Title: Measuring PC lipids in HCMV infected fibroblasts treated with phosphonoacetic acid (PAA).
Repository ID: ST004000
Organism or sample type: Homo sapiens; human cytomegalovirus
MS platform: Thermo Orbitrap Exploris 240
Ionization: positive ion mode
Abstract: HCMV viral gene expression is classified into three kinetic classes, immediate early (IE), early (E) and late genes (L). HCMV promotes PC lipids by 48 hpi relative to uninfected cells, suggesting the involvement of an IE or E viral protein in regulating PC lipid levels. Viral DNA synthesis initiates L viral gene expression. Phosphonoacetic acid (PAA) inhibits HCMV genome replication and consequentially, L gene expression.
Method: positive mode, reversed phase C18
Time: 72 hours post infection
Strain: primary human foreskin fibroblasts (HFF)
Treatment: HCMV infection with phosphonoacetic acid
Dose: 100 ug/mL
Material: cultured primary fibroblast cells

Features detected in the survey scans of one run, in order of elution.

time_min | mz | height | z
26.72 | 953.582 | 1.1e5 | -
26.72 | 722.504 | 8.0e4 | -
26.72 | 463.309 | 6.7e4 | -
26.73 | 512.415 | 2.5e5 | -
26.73 | 600.468 | 2.0e5 | 1
26.73 | 996.605 | 1.9e5 | 1
26.73 | 527.434 | 1.4e5 | -
26.73 | 400.248 | 1.4e5 | -
26.73 | 906.259 | 1.2e5 | -
26.73 | 544.137 | 1.1e5 | -
26.73 | 688.520 | 9.9e4 | -
26.73 | 746.563 | 8.9e4 | -
26.73 | 835.239 | 8.7e4 | -
26.73 | 696.846 | 7.7e4 | -
26.73 | 529.332 | 7.7e4 | -
26.75 | 425.214 | 2.7e5 | -
26.75 | 534.370 | 1.9e5 | -
26.75 | 658.510 | 1.8e5 | 1
26.75 | 476.322 | 1.4e5 | -
26.75 | 677.538 | 1.4e5 | -
26.75 | 750.559 | 1.0e5 | -
26.75 | 590.427 | 9.9e4 | -
26.75 | 675.148 | 9.1e4 | -
26.77 | 490.337 | 2.4e5 | 1
26.77 | 462.306 | 2.3e5 | -
26.77 | 702.536 | 1.3e5 | -
26.77 | 240.232 | 8.0e4 | -
26.78 | 570.457 | 4.1e5 | -
26.78 | 504.353 | 3.5e5 | 1
26.78 | 403.233 | 3.3e5 | 1
26.78 | 614.483 | 3.1e5 | 1
26.78 | 908.551 | 2.2e5 | 1
26.78 | 556.442 | 2.0e5 | -
26.78 | 952.578 | 1.8e5 | -
26.78 | 828.279 | 9.5e4 | -
26.78 | 439.382 | 8.1e4 | -
26.78 | 507.387 | 6.3e4 | -
26.80 | 548.386 | 2.5e5 | 1
26.80 | 864.525 | 1.9e5 | 1
26.80 | 428.337 | 1.4e5 | -
26.80 | 424.363 | 1.2e5 | -
26.80 | 513.419 | 1.1e5 | -
26.80 | 257.261 | 1.0e5 | -
26.81 | 562.402 | 7.6e5 | 1
26.81 | 475.297 | 2.9e5 | 1
26.81 | 663.522 | 2.7e5 | 1
26.81 | 468.389 | 2.4e5 | -
26.81 | 820.499 | 1.7e5 | 1
26.81 | 226.217 | 1.6e5 | -
26.81 | 483.408 | 1.3e5 | -
26.81 | 431.392 | 9.2e4 | -
26.81 | 269.248 | 9.2e4 | -
26.81 | 519.334 | 8.2e4 | -
26.81 | 408.919 | 6.6e4 | -
26.83 | 526.431 | 4.4e5 | -
26.83 | 303.225 | 2.1e5 | -
26.83 | 649.506 | 1.6e5 | -
26.83 | 497.279 | 1.4e5 | -
26.83 | 571.461 | 1.3e5 | -
26.83 | 355.070 | 1.3e5 | -
26.83 | 492.324 | 1.2e5 | -
26.83 | 733.451 | 1.0e5 | -
26.83 | 536.165 | 9.5e4 | -
26.83 | 464.292 | 8.3e4 | -
26.83 | 716.551 | 8.0e4 | -
26.83 | 336.326 | 8.0e4 | -
26.83 | 678.541 | 7.5e4 | -
26.85 | 628.499 | 1.3e5 | -
26.85 | 732.447 | 1.1e5 | -
26.85 | 371.101 | 1.1e5 | -
26.86 | 482.405 | 3.6e5 | -
26.86 | 430.389 | 2.4e5 | -
26.86 | 776.473 | 1.7e5 | -
26.86 | 492.166 | 1.6e5 | -
26.86 | 672.526 | 1.4e5 | -
26.86 | 628.859 | 1.3e5 | -
26.86 | 356.352 | 1.1e5 | -
26.86 | 244.227 | 7.0e4 | -
26.90 | 251.047 | 2.6e5 | -
26.90 | 356.909 | 1.5e5 | -
26.91 | 584.473 | 2.3e5 | -
26.91 | 343.211 | 1.3e5 | -
26.91 | 248.025 | 8.4e4 | -
26.93 | 438.379 | 2.8e5 | -
26.93 | 560.871 | 1.5e5 | -
26.93 | 217.107 | 1.0e5 | -
26.93 | 850.510 | 1.0e5 | -
26.93 | 282.279 | 1.0e5 | -
26.94 | 317.241 | 3.1e5 | -
26.94 | 420.332 | 1.4e5 | -
26.94 | 686.541 | 9.8e4 | -
26.94 | 642.515 | 8.7e4 | -
26.94 | 640.298 | 8.5e4 | -
26.96 | 430.914 | 3.0e5 | -
26.96 | 540.447 | 2.7e5 | -
26.96 | 496.421 | 2.5e5 | -
26.96 | 512.523 | 1.2e5 | -
26.96 | 702.457 | 9.0e4 | -
26.98 | 219.174 | 4.3e5 | 1
26.98 | 335.221 | 1.0e5 | -
